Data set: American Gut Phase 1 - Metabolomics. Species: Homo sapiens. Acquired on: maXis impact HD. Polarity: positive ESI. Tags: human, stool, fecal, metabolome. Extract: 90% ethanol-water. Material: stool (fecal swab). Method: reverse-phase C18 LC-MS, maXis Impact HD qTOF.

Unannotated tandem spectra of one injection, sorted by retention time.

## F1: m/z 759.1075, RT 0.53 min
121.065 ... 25 / 138.090 ... 31 / 139.094 ... 6 / 226.914 ... 2 / 226.975 ... 3 / 229.917 ... 3 / 245.940 ... 4 / 269.935 ... 3 / 290.924 ... 3 / 351.954 ... 5 / 353.965 ... 2 / 393.974 ... 6 / 447.051 ... 3 / 455.982 ... 2 / 477.985 ... 3 / 540.003 ... 7 / 558.009 ... 3 / 565.098 ... 2 / 622.029 ... 100 / 622.967 ... 2 / 623.027 ... 10 / 624.035 ... 4

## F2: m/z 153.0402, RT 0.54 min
110.035 ... 12 / 111.970 ... 4 / 136.013 ... 8 / 136.037 ... 4 / 153.042 ... 100

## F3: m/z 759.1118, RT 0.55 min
121.064 ... 33 / 122.069 ... 4 / 138.091 ... 28 / 139.096 ... 11 / 140.068 ... 4 / 153.046 ... 2 / 227.802 ... 3 / 267.948 ... 2 / 309.949 ... 2 / 329.958 ... 2 / 351.952 ... 2 / 393.963 ... 4 / 413.975 ... 2 / 455.981 ... 3 / 540.006 ... 7 / 545.414 ... 2 / 558.008 ... 2 / 620.964 ... 2 / 622.027 ... 100 / 623.045 ... 16 / 644.011 ... 2 / 719.959 ... 3

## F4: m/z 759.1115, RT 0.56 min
121.065 ... 45 / 138.090 ... 31 / 139.097 ... 3 / 269.933 ... 3 / 289.948 ... 2 / 313.003 ... 2 / 393.975 ... 3 / 535.238 ... 2 / 540.011 ... 8 / 558.023 ... 3 / 622.031 ... 100 / 622.130 ... 3 / 622.194 ... 3 / 623.032 ... 14

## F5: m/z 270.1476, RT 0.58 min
98.974 ... 7 / 121.065 ... 7 / 138.089 ... 6 / 157.113 ... 4 / 168.061 ... 6 / 168.924 ... 8 / 183.112 ... 5 / 188.092 ... 8 / 198.984 ... 4 / 204.113 ... 9 / 211.108 ... 100 / 212.115 ... 16 / 224.099 ... 9 / 242.162 ... 4 / 246.988 ... 6 / 247.984 ... 9 / 262.924 ... 5

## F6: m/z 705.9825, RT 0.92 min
83.061 ... 5 / 182.083 ... 5 / 276.970 ... 6 / 296.938 ... 4 / 329.978 ... 5 / 395.192 ... 6 / 423.237 ... 5 / 436.818 ... 6 / 478.979 ... 6 / 515.344 ... 4 / 536.075 ... 7 / 542.005 ... 5 / 545.964 ... 7 / 592.135 ... 6 / 602.025 ... 8 / 630.751 ... 5 / 644.009 ... 100 / 645.006 ... 8 / 646.019 ... 7 / 677.992 ... 5 / 704.291 ... 5 / 705.989 ... 43

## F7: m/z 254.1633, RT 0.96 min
84.960 ... 4 / 122.099 ... 4 / 147.963 ... 5 / 153.066 ... 11 / 167.117 ... 5 / 173.046 ... 4 / 187.023 ... 3 / 193.894 ... 3 / 195.111 ... 34 / 196.111 ... 5 / 211.944 ... 3 / 220.116 ... 7 / 234.951 ... 4 / 237.134 ... 10 / 238.146 ... 4 / 249.995 ... 5 / 254.163 ... 100

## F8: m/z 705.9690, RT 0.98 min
97.033 ... 6 / 167.935 ... 6 / 212.918 ... 6 / 301.852 ... 7 / 374.026 ... 6 / 389.913 ... 6 / 457.982 ... 6 / 479.919 ... 8 / 490.451 ... 6 / 508.209 ... 9 / 542.428 ... 8 / 546.707 ... 6 / 553.423 ... 5 / 602.032 ... 14 / 612.794 ... 9 / 622.020 ... 9 / 641.738 ... 8 / 643.852 ... 8 / 644.011 ... 100 / 644.984 ... 9 / 685.950 ... 5 / 705.976 ... 31

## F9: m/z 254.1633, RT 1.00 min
86.062 ... 5 / 110.069 ... 5 / 136.086 ... 5 / 137.044 ... 6 / 143.109 ... 7 / 153.088 ... 4 / 166.920 ... 4 / 167.116 ... 11 / 168.124 ... 6 / 194.127 ... 20 / 195.113 ... 69 / 196.114 ... 18 / 209.057 ... 4 / 211.948 ... 5 / 220.109 ... 4 / 234.948 ... 5 / 238.115 ... 5 / 254.160 ... 100

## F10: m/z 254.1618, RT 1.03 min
88.951 ... 8 / 103.023 ... 6 / 151.091 ... 9 / 154.072 ... 6 / 167.116 ... 6 / 192.112 ... 8 / 194.132 ... 9 / 195.112 ... 44 / 196.117 ... 13 / 213.148 ... 8 / 213.910 ... 9 / 238.137 ... 10 / 239.148 ... 9 / 254.164 ... 100

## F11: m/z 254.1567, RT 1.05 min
98.059 ... 8 / 123.056 ... 9 / 126.081 ... 15 / 137.049 ... 8 / 167.117 ... 29 / 185.927 ... 11 / 194.133 ... 13 / 195.112 ... 100 / 209.136 ... 10 / 212.130 ... 10 / 215.006 ... 10 / 220.111 ... 14 / 228.885 ... 7 / 234.952 ... 11 / 236.968 ... 6 / 237.139 ... 30

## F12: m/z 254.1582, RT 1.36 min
83.087 ... 3 / 89.064 ... 2 / 125.069 ... 9 / 153.067 ... 2 / 166.138 ... 3 / 167.120 ... 12 / 168.123 ... 5 / 194.130 ... 6 / 195.112 ... 87 / 196.115 ... 9 / 231.932 ... 2 / 237.138 ... 2 / 254.162 ... 100

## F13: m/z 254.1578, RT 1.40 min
125.070 ... 6 / 150.094 ... 2 / 167.119 ... 9 / 171.810 ... 2 / 194.128 ... 6 / 195.113 ... 77 / 196.120 ... 8 / 215.761 ... 2 / 237.131 ... 2 / 254.160 ... 100

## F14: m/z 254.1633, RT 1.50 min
125.072 ... 2 / 131.067 ... 2 / 166.135 ... 3 / 167.118 ... 12 / 194.128 ... 6 / 195.112 ... 79 / 196.117 ... 7 / 237.139 ... 4 / 254.161 ... 100

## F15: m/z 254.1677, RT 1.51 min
125.072 ... 6 / 167.119 ... 19 / 194.129 ... 7 / 195.113 ... 100 / 196.117 ... 12 / 237.139 ... 5

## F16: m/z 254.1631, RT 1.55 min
125.071 ... 11 / 126.073 ... 1 / 167.119 ... 17 / 194.127 ... 6 / 195.112 ... 72 / 196.115 ... 12 / 220.111 ... 2 / 237.139 ... 4 / 254.160 ... 100

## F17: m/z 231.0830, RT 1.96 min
116.088 ... 6 / 144.934 ... 10 / 175.118 ... 8 / 231.081 ... 100

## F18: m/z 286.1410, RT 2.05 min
84.047 ... 12 / 121.067 ... 15 / 142.950 ... 12 / 144.958 ... 6 / 160.192 ... 8 / 185.059 ... 20 / 186.064 ... 12 / 203.774 ... 12 / 214.143 ... 9 / 216.027 ... 8 / 217.110 ... 6 / 224.954 ... 10 / 227.068 ... 15 / 229.857 ... 7 / 237.025 ... 8 / 238.153 ... 7 / 246.991 ... 10 / 251.053 ... 11 / 251.949 ... 7 / 266.152 ... 7 / 284.290 ... 13 / 286.144 ... 100

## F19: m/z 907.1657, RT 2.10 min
155.047 ... 13 / 165.068 ... 8 / 199.074 ... 9 / 211.078 ... 9 / 216.977 ... 8 / 286.145 ... 100 / 287.117 ... 8 / 287.147 ... 32 / 288.158 ... 21 / 307.023 ... 8 / 323.982 ... 7 / 430.784 ... 13 / 443.508 ... 10 / 455.034 ... 7 / 496.833 ... 6 / 556.729 ... 8 / 565.044 ... 8 / 631.078 ... 8 / 728.470 ... 9 / 746.875 ... 8 / 757.329 ... 9 / 871.145 ... 7

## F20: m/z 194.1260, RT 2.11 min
86.087 ... 32 / 114.036 ... 30 / 125.963 ... 29 / 126.971 ... 42 / 133.064 ... 32 / 133.084 ... 34 / 135.042 ... 100 / 143.973 ... 33 / 164.978 ... 17 / 169.973 ... 24 / 178.077 ... 19

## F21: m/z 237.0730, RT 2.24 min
89.060 ... 3 / 95.084 ... 4 / 133.084 ... 10 / 177.108 ... 4 / 183.910 ... 5 / 198.914 ... 3 / 204.956 ... 3 / 213.918 ... 5 / 218.100 ... 3 / 220.085 ... 4 / 221.873 ... 4 / 225.864 ... 2 / 227.233 ... 3 / 233.949 ... 2 / 235.036 ... 3 / 237.074 ... 100

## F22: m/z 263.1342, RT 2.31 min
84.961 ... 3 / 132.996 ... 5 / 187.121 ... 2 / 189.018 ... 5 / 191.066 ... 3 / 194.905 ... 3 / 216.941 ... 2 / 227.994 ... 3 / 241.908 ... 2 / 243.029 ... 2 / 251.080 ... 4 / 260.816 ... 2 / 261.130 ... 100 / 261.172 ... 3 / 263.135 ... 16

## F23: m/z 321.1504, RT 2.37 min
86.097 ... 4 / 136.075 ... 4 / 167.080 ... 3 / 169.958 ... 2 / 183.083 ... 2 / 191.032 ... 3 / 195.108 ... 2 / 214.098 ... 3 / 215.054 ... 3 / 217.881 ... 3 / 231.136 ... 3 / 248.857 ... 4 / 277.111 ... 5 / 279.006 ... 4 / 293.170 ... 3 / 299.038 ... 2 / 303.145 ... 24 / 304.150 ... 8 / 311.099 ... 3 / 319.085 ... 2 / 319.144 ... 8 / 321.150 ... 100

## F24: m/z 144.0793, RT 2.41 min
83.084 ... 8 / 115.043 ... 5 / 122.020 ... 11 / 135.044 ... 8 / 144.080 ... 100

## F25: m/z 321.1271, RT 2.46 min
97.992 ... 2 / 166.074 ... 2 / 167.076 ... 3 / 207.056 ... 2 / 215.036 ... 3 / 227.076 ... 2 / 234.029 ... 3 / 245.163 ... 3 / 255.311 ... 3 / 261.130 ... 13 / 275.109 ... 2 / 304.142 ... 2 / 319.137 ... 100 / 321.132 ... 31

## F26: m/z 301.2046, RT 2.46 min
89.059 ... 21 / 133.085 ... 25 / 134.087 ... 3 / 177.112 ... 15 / 195.124 ... 5 / 239.152 ... 3 / 283.175 ... 100 / 284.179 ... 13

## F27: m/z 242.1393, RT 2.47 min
83.045 ... 6 / 83.067 ... 7 / 86.092 ... 10 / 118.089 ... 14 / 124.076 ... 8 / 151.072 ... 6 / 182.079 ... 8 / 183.079 ... 8 / 202.103 ... 6 / 224.132 ... 6 / 225.131 ... 7 / 242.137 ... 100

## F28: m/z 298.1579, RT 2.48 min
87.041 ... 16 / 88.046 ... 4 / 89.059 ... 65 / 103.038 ... 38 / 105.049 ... 4 / 131.069 ... 12 / 133.085 ... 38 / 163.101 ... 5 / 165.111 ... 4 / 177.111 ... 22 / 181.917 ... 4 / 191.094 ... 6 / 195.123 ... 10 / 207.116 ... 4 / 214.916 ... 6 / 221.144 ... 8 / 245.138 ... 5 / 251.149 ... 6 / 279.143 ... 5 / 282.057 ... 4 / 282.103 ... 5 / 283.172 ... 100

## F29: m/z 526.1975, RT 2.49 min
120.082 ... 36 / 127.074 ... 10 / 146.026 ... 16 / 190.086 ... 8 / 214.131 ... 9 / 222.089 ... 21 / 258.104 ... 12 / 267.077 ... 14 / 298.088 ... 8 / 316.104 ... 12 / 318.149 ... 11 / 361.118 ... 17 / 407.137 ... 11 / 416.136 ... 9 / 439.086 ... 12 / 480.182 ... 16 / 481.192 ... 17 / 505.033 ... 8 / 508.186 ... 40 / 510.726 ... 11 / 524.172 ... 9 / 526.198 ... 100

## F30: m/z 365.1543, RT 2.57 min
84.079 ... 7 / 93.068 ... 6 / 130.084 ... 10 / 131.995 ... 8 / 140.068 ... 7 / 140.975 ... 10 / 154.060 ... 5 / 235.113 ... 7 / 239.127 ... 6 / 261.886 ... 6 / 281.081 ... 5 / 283.179 ... 8 / 299.124 ... 7 / 305.151 ... 6 / 318.966 ... 8 / 319.215 ... 8 / 331.992 ... 5 / 340.166 ... 9 / 341.222 ... 5 / 347.927 ... 6 / 363.163 ... 89 / 365.156 ... 100
